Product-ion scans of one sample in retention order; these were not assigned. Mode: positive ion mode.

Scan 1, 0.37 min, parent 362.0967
85.0278 (25), 91.0408 (21), 97.0303 (28), 119.0158 (10), 127.0379 (18), 145.0484 (25), 152.0244 (18), 153.0310 (10), 158.9965 (24), 161.0272 (12), 170.9965 (19), 177.0069 (16), 182.0319 (65), 189.0049 (10), 191.0381 (100), 200.0429 (25), 201.0062 (25), 213.0041 (10), 219.0178 (33), 237.0262 (13), 261.0282 (62), 262.0308 (11), 263.0603 (24), 272.0644 (22), 279.0382 (69), 321.0497 (20), 347.0903 (22), 353.0899 (10)

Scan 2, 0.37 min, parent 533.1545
91.0408 (3), 146.0216 (3), 158.9949 (2), 161.0283 (3), 182.0330 (22), 191.0386 (52), 200.0447 (25), 209.0474 (4), 242.0551 (6), 251.0561 (5), 261.0290 (8), 263.0601 (25), 264.0612 (2), 272.0656 (43), 273.0646 (2), 279.0423 (19), 281.0699 (26), 293.0753 (2), 321.0497 (20), 323.0843 (4), 332.0864 (8), 333.0419 (2), 344.0880 (10), 353.0901 (54), 354.0946 (3), 362.0956 (100), 363.0964 (14), 381.0660 (3)

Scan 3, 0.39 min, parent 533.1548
85.0294 (3), 161.0310 (2), 173.0263 (3), 182.0341 (16), 191.0393 (31), 200.0433 (18), 227.0492 (2), 242.0517 (2), 251.0611 (4), 261.0273 (5), 263.0588 (22), 272.0651 (38), 273.0666 (3), 279.0407 (9), 280.0441 (2), 281.0717 (24), 302.0736 (4), 321.0495 (15), 322.0542 (2), 323.0826 (3), 332.0879 (5), 344.0865 (11), 353.0920 (34), 362.0965 (100), 363.0606 (4), 363.0985 (8), 364.0920 (4), 381.0664 (5)

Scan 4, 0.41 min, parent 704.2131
145.0498 (5), 163.0598 (12), 164.0637 (1), 191.0391 (1), 272.0658 (3), 281.0694 (2), 325.1132 (4), 343.1216 (1), 353.0911 (5), 362.0963 (27), 363.0993 (2), 365.1052 (100), 366.1087 (6)

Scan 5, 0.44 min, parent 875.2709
272.0627 (2), 281.0682 (1), 353.0898 (4), 362.0969 (100), 363.0992 (8), 364.0939 (2), 533.1555 (12), 533.6550 (6), 534.1568 (2), 534.6544 (1)

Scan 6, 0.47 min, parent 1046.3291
145.0485 (2), 163.0605 (6), 325.1127 (5), 326.1190 (2), 343.1215 (3), 353.0934 (1), 360.1516 (2), 362.0963 (100), 363.0993 (5), 365.1055 (18), 533.1548 (41), 533.6567 (15), 534.1530 (6), 534.6619 (1), 535.1582 (1)

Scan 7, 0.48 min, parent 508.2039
103.0548 (2), 120.0810 (100), 121.0836 (10), 131.0471 (5), 132.0482 (1), 138.0540 (1), 145.0511 (1), 148.0732 (1), 149.0591 (7), 163.0590 (4), 166.0861 (84), 167.0861 (4), 186.0740 (1), 189.0078 (1), 292.1266 (1), 305.0880 (1), 321.0540 (1), 329.1038 (1), 344.9930 (1), 347.0901 (2), 353.0930 (1), 365.1056 (8), 366.1077 (1)

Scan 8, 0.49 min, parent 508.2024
103.0578 (2), 107.0485 (2), 120.0807 (100), 121.0836 (14), 131.0477 (3), 138.0541 (1), 145.0491 (3), 149.0576 (8), 163.0598 (2), 166.0854 (65), 167.0894 (6), 204.0873 (2), 347.0913 (1), 365.1046 (11)

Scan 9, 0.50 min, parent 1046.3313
145.0484 (1), 163.0592 (5), 281.0695 (1), 325.1125 (4), 343.1234 (6), 344.1264 (2), 362.0969 (100), 363.0996 (12), 364.0973 (4), 365.1055 (18), 366.1026 (1), 533.1538 (42), 533.6549 (21), 534.1578 (7), 534.6558 (3), 705.2090 (1)

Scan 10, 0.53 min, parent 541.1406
91.0410 (14), 97.0330 (9), 145.0503 (10), 146.0540 (9), 174.9712 (8), 178.9861 (7), 198.9698 (9), 199.0264 (18), 210.9674 (13), 216.9799 (11), 232.9946 (12), 234.9889 (10), 241.0343 (9), 271.0487 (7), 277.0013 (100), 281.0558 (7), 295.0092 (12), 300.9982 (9), 307.0147 (8), 337.0220 (29), 339.0158 (11), 349.0166 (14), 365.1099 (9), 379.0309 (45), 381.0280 (10), 397.0463 (53), 399.0485 (8), 400.0526 (9)

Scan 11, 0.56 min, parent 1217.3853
163.0596 (7), 204.0854 (2), 325.1110 (6), 343.1205 (5), 344.1237 (2), 360.1522 (4), 362.0992 (100), 363.0961 (5), 364.0882 (2), 365.1047 (14), 366.1038 (3), 366.1387 (4), 370.0863 (2), 435.1196 (2), 512.1930 (3), 533.1557 (93), 533.6591 (31), 534.1586 (17), 534.6640 (3), 535.6620 (2), 702.2409 (2), 704.2063 (8), 704.7117 (3), 705.2250 (2), 730.2200 (2), 876.2894 (8), 877.2920 (4), 878.3003 (3)

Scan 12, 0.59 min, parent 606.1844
85.0307 (4), 145.0559 (4), 175.0256 (4), 191.0383 (5), 200.0481 (17), 220.0173 (9), 247.0451 (5), 262.1468 (4), 263.0613 (11), 264.0706 (50), 272.0678 (9), 279.0371 (7), 280.0374 (7), 281.0718 (15), 282.0959 (6), 305.0757 (5), 329.0751 (7), 332.0795 (5), 344.0877 (6), 353.0913 (36), 354.0963 (6), 362.0968 (100), 362.6642 (6), 363.0985 (12), 365.1161 (9), 366.9780 (5), 407.0734 (5), 435.1232 (8)

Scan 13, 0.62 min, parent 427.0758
110.9784 (5), 116.9878 (6), 125.0159 (10), 127.0419 (9), 140.9855 (20), 150.0559 (7), 158.9949 (8), 161.0226 (6), 170.9996 (30), 172.0052 (12), 173.0315 (7), 185.0107 (5), 189.0058 (10), 190.0104 (6), 191.0356 (7), 194.9939 (18), 196.0010 (6), 201.0084 (18), 203.0295 (12), 207.0196 (9), 219.0186 (21), 237.0273 (6), 261.0271 (90), 262.0309 (7), 276.0318 (8), 279.0395 (100), 279.1345 (6), 307.0422 (10)

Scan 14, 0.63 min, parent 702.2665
85.0312 (1), 91.0383 (1), 97.0290 (2), 127.0404 (2), 145.0488 (17), 163.0600 (41), 164.0628 (4), 191.0387 (1), 240.1331 (1), 263.0580 (5), 272.0650 (9), 279.0374 (1), 281.0717 (10), 289.0917 (2), 302.0697 (1), 321.0494 (3), 325.1133 (16), 326.1201 (1), 332.0858 (1), 343.1257 (6), 344.0902 (5), 353.0897 (15), 357.2148 (4), 362.0966 (100), 363.0984 (6), 365.1051 (18)

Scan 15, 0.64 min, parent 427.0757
98.9773 (15), 110.9753 (7), 124.9918 (7), 153.0314 (6), 170.9990 (28), 177.0076 (9), 185.0175 (15), 189.0049 (14), 191.0399 (12), 201.0079 (24), 203.0193 (10), 213.0066 (7), 219.0158 (7), 237.0289 (17), 239.0039 (6), 243.0207 (7), 255.0448 (6), 261.0266 (100), 262.0276 (10), 263.0272 (7), 272.0660 (7), 279.0387 (62), 280.0429 (12), 280.0975 (6), 297.0524 (8), 321.0553 (7), 344.0833 (7), 365.1160 (6)

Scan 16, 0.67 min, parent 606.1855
173.0259 (5), 182.0298 (21), 191.0369 (15), 200.0449 (5), 223.1285 (5), 227.0011 (6), 255.0608 (14), 261.0323 (6), 263.0632 (9), 264.0671 (22), 269.0109 (5), 272.0661 (18), 273.0640 (6), 279.0370 (5), 281.0694 (13), 321.0475 (7), 344.0859 (9), 353.0901 (23), 362.0971 (100), 363.0338 (5), 365.1017 (12), 386.0678 (6), 395.9899 (5), 406.1295 (5), 435.1284 (12), 483.0949 (6), 488.0508 (5), 496.1088 (6)

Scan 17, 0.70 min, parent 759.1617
145.0443 (6), 159.0003 (5), 213.0130 (6), 231.0163 (5), 261.0287 (15), 279.0427 (37), 321.0471 (71), 325.0426 (7), 333.0502 (6), 393.0714 (16), 417.0481 (66), 419.0466 (8), 419.1646 (6), 423.0001 (5), 433.0149 (7), 435.0554 (36), 435.1309 (6), 436.0881 (5), 437.0587 (16), 437.1157 (5), 483.1025 (100), 484.1035 (16), 485.1071 (7), 505.0817 (6), 543.1190 (8), 603.1373 (52), 604.1390 (10), 605.0512 (5)

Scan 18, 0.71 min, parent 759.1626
186.0727 (5), 204.0869 (5), 219.0166 (5), 248.0066 (7), 261.0324 (21), 264.0580 (6), 279.0402 (65), 280.0474 (9), 282.0485 (5), 321.0493 (71), 321.1000 (5), 336.0791 (7), 365.1039 (11), 393.0774 (13), 397.0371 (5), 412.9619 (5), 417.0407 (18), 419.0448 (9), 435.0606 (46), 436.0665 (8), 437.0607 (18), 483.1025 (100), 483.2520 (6), 484.1068 (19), 543.1270 (8), 603.1476 (50), 604.1351 (8), 723.1707 (6)

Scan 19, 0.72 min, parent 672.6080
145.0557 (5), 152.0222 (5), 182.0332 (5), 191.0353 (14), 200.0420 (10), 236.0540 (6), 254.0541 (5), 261.0269 (8), 263.0595 (19), 272.0646 (22), 273.0276 (5), 279.0374 (12), 280.0493 (5), 281.0692 (21), 321.0538 (8), 323.0773 (5), 332.0839 (5), 344.0859 (9), 353.0947 (43), 362.0979 (100), 362.1907 (5), 363.0932 (9), 366.1125 (5), 390.0569 (6), 394.0707 (5), 469.9439 (5), 483.0981 (5), 622.0257 (11)

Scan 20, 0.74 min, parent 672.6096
155.0272 (7), 170.0310 (7), 182.0319 (18), 191.0414 (30), 200.0457 (19), 204.0115 (8), 204.0954 (7), 221.0538 (8), 261.0313 (8), 263.0607 (41), 272.0662 (45), 273.0597 (7), 279.0408 (13), 281.0685 (25), 293.0659 (10), 301.0187 (10), 321.0486 (11), 323.0839 (17), 333.0395 (8), 344.0829 (14), 353.0925 (52), 362.0964 (100), 364.0947 (7), 365.0991 (8), 391.0993 (7), 483.0931 (12), 484.1053 (7), 622.0325 (9)

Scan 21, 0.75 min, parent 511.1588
159.0069 (5), 168.0666 (5), 171.0017 (5), 189.0136 (5), 198.9644 (5), 203.0446 (5), 204.9781 (7), 239.0020 (6), 254.0048 (5), 258.9203 (6), 261.0266 (22), 272.0644 (6), 277.9911 (5), 278.9927 (5), 279.0343 (21), 295.9713 (7), 305.0967 (5), 313.9447 (5), 321.0457 (9), 347.1508 (7), 365.1039 (63), 366.1199 (9), 394.0865 (6), 438.0588 (6), 454.7881 (5), 456.0116 (5), 493.1603 (6), 511.1631 (100)

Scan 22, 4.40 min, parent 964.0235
198.1276 (17), 226.1176 (76), 227.1223 (14), 311.2071 (21), 328.1692 (34), 339.1995 (64), 341.1428 (31), 441.2503 (13), 454.2667 (21), 455.2675 (16), 507.2318 (49), 508.2271 (23), 569.3517 (15), 570.3534 (16), 656.3691 (20), 732.3369 (23), 733.3496 (14), 737.8920 (15), 794.4294 (14), 795.4311 (13), 845.4230 (26), 846.4276 (14), 849.9581 (36), 850.4445 (39), 906.4946 (44), 906.9987 (31), 960.4835 (27), 964.0180 (100)

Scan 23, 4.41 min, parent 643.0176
116.0693 (100), 182.0996 (30), 197.1284 (32), 197.1645 (30), 201.1063 (33), 213.0884 (23), 217.1368 (82), 226.1183 (90), 227.1226 (36), 244.1302 (21), 245.1313 (81), 263.1048 (24), 286.1379 (33), 311.2146 (21), 328.1730 (57), 341.1476 (23), 367.1844 (22), 392.1977 (50), 396.2246 (23), 410.1751 (21), 413.2640 (22), 441.2549 (30), 507.2290 (84), 508.2229 (43), 533.3193 (27), 569.3472 (31), 602.0202 (41), 640.4052 (32)

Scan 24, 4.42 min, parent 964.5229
226.1184 (100), 227.1199 (20), 229.1532 (17), 245.1273 (23), 310.2119 (24), 311.2056 (14), 328.1700 (33), 339.2004 (51), 340.2039 (14), 341.1474 (14), 413.2547 (12), 441.2503 (25), 454.2284 (24), 454.2667 (41), 507.2207 (54), 508.2288 (26), 569.3488 (19), 732.3424 (20), 737.3947 (17), 845.4153 (19), 846.4302 (13), 849.9547 (28), 906.4898 (40), 906.9896 (38), 907.4907 (23), 907.9913 (13), 960.4802 (15), 964.5239 (64)

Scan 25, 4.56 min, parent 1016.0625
110.0722 (20), 143.1188 (22), 169.1344 (58), 171.1142 (20), 197.1288 (23), 211.1511 (17), 280.1661 (29), 282.1845 (24), 298.1764 (23), 313.1889 (16), 325.1891 (79), 396.2253 (100), 414.2351 (16), 426.2405 (25), 448.2274 (33), 509.3078 (48), 510.3126 (19), 566.3290 (17), 572.3293 (31), 572.8298 (34), 573.3347 (16), 580.3569 (18), 622.3870 (23), 729.4054 (18), 862.4843 (41), 933.5211 (25), 973.2912 (25), 973.5486 (28)

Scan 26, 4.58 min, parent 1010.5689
143.1189 (45), 169.1339 (90), 171.1142 (32), 183.1497 (56), 197.1286 (88), 205.1182 (75), 211.1452 (46), 230.1160 (54), 280.1645 (78), 282.1835 (58), 298.1743 (49), 325.1884 (97), 326.1883 (32), 365.2058 (53), 396.2244 (100), 408.2238 (31), 426.2339 (48), 448.2299 (62), 456.2715 (31), 509.3086 (69), 566.3229 (31), 572.3276 (58), 572.8256 (48), 622.3934 (58), 623.3969 (36), 729.4008 (54), 862.4760 (80), 933.5079 (30)

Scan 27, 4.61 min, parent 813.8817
110.0713 (49), 169.1350 (43), 183.1490 (86), 185.1644 (100), 197.1264 (25), 211.1426 (56), 213.1608 (71), 226.1183 (64), 233.1275 (44), 252.1087 (33), 261.1205 (29), 282.1832 (24), 310.2146 (34), 325.1877 (36), 354.1784 (69), 372.1488 (28), 415.2527 (24), 436.2554 (34), 448.2280 (27), 453.2459 (67), 519.2676 (21), 552.3151 (58), 564.3096 (48), 604.3322 (29), 604.8388 (25), 663.3804 (50), 664.3785 (21), 762.4500 (21)

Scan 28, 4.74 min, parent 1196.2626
136.0767 (23), 169.1324 (27), 183.1506 (35), 197.1265 (26), 205.1181 (23), 211.1443 (42), 227.1743 (77), 255.1702 (50), 280.1656 (59), 311.1960 (49), 352.2222 (38), 354.1819 (42), 426.2342 (55), 436.2473 (42), 448.2255 (27), 453.2457 (44), 465.3083 (27), 549.3250 (24), 552.3120 (59), 572.3254 (49), 572.8305 (31), 729.4067 (26), 784.9363 (31), 785.4426 (36), 862.4773 (56), 1143.6519 (100), 1144.6549 (70), 1145.6501 (27)

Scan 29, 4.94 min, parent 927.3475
129.1044 (14), 183.1454 (27), 198.1237 (30), 200.1400 (17), 211.1427 (19), 212.1454 (16), 226.1193 (100), 227.1228 (17), 228.1214 (14), 245.1311 (13), 260.1076 (16), 280.1628 (17), 294.1744 (14), 323.1742 (14), 345.1769 (54), 346.1856 (12), 388.1659 (15), 397.2205 (13), 408.2526 (13), 436.2577 (35), 443.2440 (13), 444.2403 (16), 511.2898 (14), 534.3149 (12), 640.8737 (15), 641.3917 (14), 648.4409 (14), 753.4636 (14)

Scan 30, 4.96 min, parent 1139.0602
101.0709 (14), 183.1493 (9), 198.1221 (8), 211.1442 (19), 226.1181 (100), 227.1199 (13), 260.1098 (9), 309.1538 (9), 323.1715 (25), 327.1613 (12), 341.1828 (49), 342.1873 (13), 366.1441 (8), 436.2569 (33), 437.2563 (8), 440.2512 (11), 470.2502 (10), 511.2798 (12), 512.2914 (10), 598.3042 (8), 624.3720 (14), 719.3913 (8), 887.4750 (11), 905.4805 (14), 906.4825 (9), 946.5267 (9), 1059.6188 (18), 1060.6290 (9)

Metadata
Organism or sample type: Homo sapiens
Instrument: maXis
Study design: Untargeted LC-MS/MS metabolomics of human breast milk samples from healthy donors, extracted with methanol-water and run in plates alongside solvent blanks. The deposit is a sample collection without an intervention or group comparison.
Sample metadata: clinical group: healthy; method: positive ESI, C18 RP-UPLC, maXis Impact, 5 uL injection; extract: methanol-water (4:1); material: breast milk
Keywords: breast milk, GNPS, SEED CMI
Accession: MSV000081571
